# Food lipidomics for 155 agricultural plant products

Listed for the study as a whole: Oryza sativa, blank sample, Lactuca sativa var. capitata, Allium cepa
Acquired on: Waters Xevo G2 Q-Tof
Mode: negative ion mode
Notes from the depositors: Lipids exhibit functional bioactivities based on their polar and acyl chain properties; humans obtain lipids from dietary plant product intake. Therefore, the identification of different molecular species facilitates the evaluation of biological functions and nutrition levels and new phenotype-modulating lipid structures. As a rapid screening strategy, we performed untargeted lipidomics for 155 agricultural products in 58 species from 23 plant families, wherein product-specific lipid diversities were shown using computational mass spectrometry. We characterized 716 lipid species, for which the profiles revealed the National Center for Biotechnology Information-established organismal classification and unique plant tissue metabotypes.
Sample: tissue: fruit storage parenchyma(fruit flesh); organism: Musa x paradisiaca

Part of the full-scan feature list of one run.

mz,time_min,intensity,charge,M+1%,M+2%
599.5273,4.72,5.7e2,1,52,-
982.6077,4.72,4.9e2,-,-,-
670.4416,4.72,3.0e2,-,-,-
981.6366,4.72,6.1e2,-,-,-
1008.6384,4.72,3.5e2,-,-,-
844.5671,4.72,2.2e2,-,-,-
698.4890,4.72,2.1e2,-,-,-
133.0126,4.72,5.5e2,-,-,-
848.5897,4.72,3.5e2,-,-,-
856.6162,4.72,2.6e2,-,-,-
219.8441,4.73,4.0e2,-,-,-
320.7176,4.73,3.3e2,-,-,-
122.0324,4.73,2.2e2,-,-,-
107.0243,4.73,3.6e2,-,-,-
982.6474,4.73,3.2e2,-,-,-
159.9750,4.73,2.6e2,-,-,-
142.8755,4.74,4.9e2,-,-,-
943.6055,4.74,4.3e2,-,-,-
101.9304,4.74,3.6e2,-,-,-
793.5425,4.74,2.5e2,-,-,-
991.6532,4.74,7.1e2,-,-,-
782.6135,4.74,7.1e2,-,-,-
847.6014,4.74,4.5e2,-,-,-
299.1987,4.74,3.8e2,-,-,-
844.5905,4.74,3.2e2,-,-,-
711.8967,4.74,3.6e2,-,-,-
856.5676,4.74,2.0e2,-,-,-
160.8417,4.75,4.5e2,-,-,-
718.9209,4.75,5.2e2,-,-,-
821.5732,4.76,6.5e2,-,-,-
711.4000,4.76,6.3e2,-,-,-
943.5873,4.76,4.0e2,-,-,-
153.8690,4.76,2.3e2,-,-,-
144.9228,4.76,2.2e2,-,-,-
670.4563,4.76,5.3e2,-,-,-
842.6223,4.76,3.3e2,-,-,-
794.5585,4.76,2.7e2,-,-,-
783.6161,4.76,2.6e2,-,-,-
832.5824,4.77,5.1e2,-,-,-
142.8816,4.77,2.8e2,-,-,-
101.9348,4.77,2.6e2,-,-,-
221.8378,4.77,5.1e2,-,-,-
944.5654,4.77,2.8e2,-,-,-
943.6030,4.77,4.3e2,-,-,-
696.4674,4.77,4.3e2,-,-,-
219.8458,4.78,6.4e2,-,-,-
718.9053,4.78,3.6e2,-,-,-
107.0196,4.78,2.6e2,-,-,-
320.7177,4.78,4.7e2,-,-,-
699.4977,4.78,3.6e2,-,-,-
182.8362,4.78,3.0e2,-,-,-
110.0372,4.78,2.8e2,-,-,-
995.6908,4.78,2.2e2,-,-,-
123.0553,4.79,4.4e2,-,-,-
822.5770,4.79,3.1e2,-,-,-
191.0169,4.79,2.7e2,-,-,-
200.8569,4.80,2.5e2,-,-,-
878.6475,4.80,7.2e2,-,-,-
134.0342,4.80,4.2e2,-,-,-
693.4515,4.80,3.2e2,-,-,-
121.0395,4.80,2.9e2,-,-,-
169.8768,4.80,2.3e2,-,-,-
794.5491,4.80,5.1e2,-,-,-
718.9176,4.80,4.6e2,-,-,-
625.4609,4.80,2.2e2,-,-,-
805.5706,4.81,7.2e2,-,-,-
803.5601,4.81,6.9e2,-,-,-
691.4378,4.81,2.3e2,-,-,-
219.8405,4.81,3.6e2,-,-,-
878.6295,4.82,6.8e2,-,-,-
673.4864,4.82,3.6e2,-,-,-
836.5332,4.82,3.1e2,-,-,-
139.0043,4.82,2.3e2,-,-,-
817.5455,4.82,2.3e2,-,-,-
814.6328,4.82,4.6e2,-,-,-
852.6225,4.82,4.6e2,-,-,-
841.5948,4.82,4.2e2,-,-,-
829.5888,4.82,3.1e2,-,-,-
819.5591,4.83,6.9e2,-,-,-
322.7140,4.83,6.1e2,-,-,-
144.8806,4.83,5.2e2,-,-,-
974.6249,4.83,3.3e2,-,-,-
877.6544,4.84,4.2e2,-,-,-
199.8004,4.84,3.8e2,-,-,-
725.4221,4.84,3.2e2,-,-,-
815.6490,4.84,2.8e2,-,-,-
674.4835,4.84,2.8e2,-,-,-
699.4972,4.84,2.1e2,-,-,-
851.6274,4.84,5.4e2,-,-,-
1007.6557,4.84,3.0e2,-,-,-
123.0529,4.84,2.8e2,-,-,-
794.5609,4.84,2.8e2,-,-,-
299.8615,4.84,2.5e2,-,-,-
146.8782,4.84,2.1e2,-,-,-
1009.6358,4.85,3.4e2,-,-,-
286.7551,4.85,2.7e2,-,-,-
130.0397,4.85,2.3e2,-,-,-
1034.6703,4.85,4.1e2,-,-,-
432.6279,4.85,3.6e2,-,-,-
670.4537,4.85,3.1e2,-,-,-
